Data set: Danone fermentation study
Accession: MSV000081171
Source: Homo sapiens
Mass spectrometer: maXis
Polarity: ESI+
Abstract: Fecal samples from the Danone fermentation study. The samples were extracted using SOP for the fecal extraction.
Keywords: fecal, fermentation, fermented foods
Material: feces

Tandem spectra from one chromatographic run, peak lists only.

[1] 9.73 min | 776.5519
[87.0434,673]
[99.0801,583]
[101.0950,580]
[117.0919,730]
[157.1217,473]
[175.1306,463]
[233.1745,437]
[267.1729,410]
[305.8745,646]
[325.2134,410]
[389.2531,403]
[409.2692,680]
[438.2830,460]
[447.2993,477]
[467.3095,1000]
[467.8137,613]
[496.3300,453]
[496.8290,397]
[554.3698,520]
[583.3937,606]
[704.6154,423]
[737.5012,606]

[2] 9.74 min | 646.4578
[81.0312,122]
[99.0797,205]
[108.0847,102]
[115.0749,132]
[117.0910,308]
[175.1318,258]
[186.1267,146]
[215.1467,209]
[228.8162,145]
[233.1751,245]
[235.1404,104]
[244.1679,165]
[247.8283,279]
[267.1778,230]
[273.1874,176]
[286.8562,133]
[337.1045,1000]
[383.2744,90]
[563.3795,102]

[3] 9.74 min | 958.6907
[87.0447,111]
[117.0901,252]
[233.1723,138]
[411.2766,122]
[445.2768,127]
[505.3437,130]
[563.3740,172]
[621.4138,111]
[679.4614,130]
[735.4788,114]
[737.5079,310]
[738.5059,138]
[853.5984,159]
[872.5645,151]
[873.0578,114]
[893.6169,117]
[899.9564,125]
[950.1862,127]
[955.7071,384]
[956.2048,125]
[957.1569,252]
[958.6948,1000]

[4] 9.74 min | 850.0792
[87.0441,58]
[131.0329,47]
[157.1208,88]
[170.9344,35]
[175.1336,37]
[176.7891,49]
[201.1345,42]
[355.0644,43]
[496.8306,39]
[798.5557,60]
[808.0057,72]
[827.0823,78]
[828.0681,56]
[839.3283,39]
[846.9147,73]
[847.0977,97]
[847.2409,99]
[847.5879,169]
[848.0931,149]
[848.1905,41]
[848.4875,54]
[850.0807,1000]

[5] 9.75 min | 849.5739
[87.0414,65]
[175.1304,45]
[245.9373,41]
[415.1327,40]
[429.2802,46]
[798.0667,87]
[805.5281,60]
[806.5304,57]
[807.3676,41]
[808.0044,98]
[826.5813,57]
[827.0715,103]
[845.1396,41]
[845.5876,57]
[846.5661,58]
[846.6170,42]
[846.6954,66]
[847.0996,246]
[847.2489,82]
[847.5928,351]
[847.9128,76]
[849.5792,1000]

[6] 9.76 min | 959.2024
[81.0311,262]
[87.0448,546]
[117.0894,525]
[175.1284,568]
[255.1546,361]
[337.1046,574]
[389.2480,284]
[447.3076,306]
[503.3196,328]
[563.3833,492]
[621.4125,317]
[737.4933,284]
[738.5149,541]
[796.5333,262]
[853.5922,443]
[937.1365,328]
[955.6664,563]
[955.7164,388]
[957.0052,344]
[957.1656,1000]
[957.6597,421]
[959.2071,924]

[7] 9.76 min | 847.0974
[87.0437,139]
[99.0784,134]
[101.0985,128]
[117.0898,123]
[157.1236,216]
[175.1399,112]
[233.1738,137]
[362.7437,112]
[602.3804,109]
[788.8750,115]
[798.0484,197]
[805.5300,150]
[808.0110,251]
[820.5656,139]
[826.5906,172]
[827.0724,169]
[827.5861,158]
[843.5598,904]
[844.0676,705]
[844.5726,1000]
[845.0706,656]
[847.0923,424]

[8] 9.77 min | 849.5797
[99.0792,72]
[117.0908,36]
[157.1237,100]
[190.9038,41]
[195.1481,39]
[291.2129,41]
[337.1037,48]
[355.0717,36]
[409.2783,42]
[826.5701,52]
[826.6068,46]
[827.0642,60]
[827.5596,62]
[845.0761,45]
[845.5887,46]
[846.5829,36]
[846.9083,66]
[847.0934,188]
[847.2498,100]
[847.5969,507]
[847.9430,49]
[849.5772,1000]

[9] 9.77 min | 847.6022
[99.0807,147]
[313.1971,106]
[407.2806,94]
[422.2930,116]
[704.6297,111]
[727.1729,101]
[805.5204,175]
[806.5305,116]
[808.0006,195]
[809.0051,114]
[826.5397,99]
[826.5711,149]
[827.0781,299]
[827.5690,246]
[843.5773,339]
[844.0674,625]
[844.4754,106]
[844.5777,1000]
[845.0892,258]
[845.5810,276]
[846.0776,157]
[847.5950,653]

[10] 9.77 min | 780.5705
[87.0451,480]
[99.0806,686]
[115.0749,359]
[117.0906,631]
[157.1226,418]
[175.1328,616]
[331.2088,448]
[380.2463,366]
[389.2526,555]
[409.2682,366]
[438.2934,396]
[438.7915,406]
[447.2928,839]
[467.3113,530]
[496.3317,641]
[496.8310,366]
[525.3544,586]
[555.3738,339]
[583.3932,557]
[621.4185,1000]
[679.4736,567]
[737.5016,488]

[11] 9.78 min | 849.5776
[81.0283,35]
[87.0450,94]
[99.0795,52]
[157.1227,97]
[175.1337,36]
[337.1015,44]
[677.4187,33]
[805.5259,57]
[806.5309,54]
[808.0061,40]
[826.5671,78]
[827.0798,106]
[827.5884,59]
[845.5855,71]
[846.5701,42]
[846.9241,64]
[846.9751,37]
[847.0989,319]
[847.2455,82]
[847.5968,297]
[847.7632,34]
[849.5746,1000]

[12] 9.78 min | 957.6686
[87.0444,1000]
[99.0800,437]
[157.1234,231]
[175.1326,689]
[313.2035,319]
[337.1025,223]
[389.2491,382]
[447.2907,479]
[505.3378,504]
[679.4582,319]
[680.4550,227]
[737.5160,244]
[795.5526,353]
[853.5844,286]
[911.6404,260]
[936.6441,698]
[937.1326,891]
[937.6371,231]
[954.7107,399]
[955.1744,345]
[955.6798,353]
[957.6727,933]
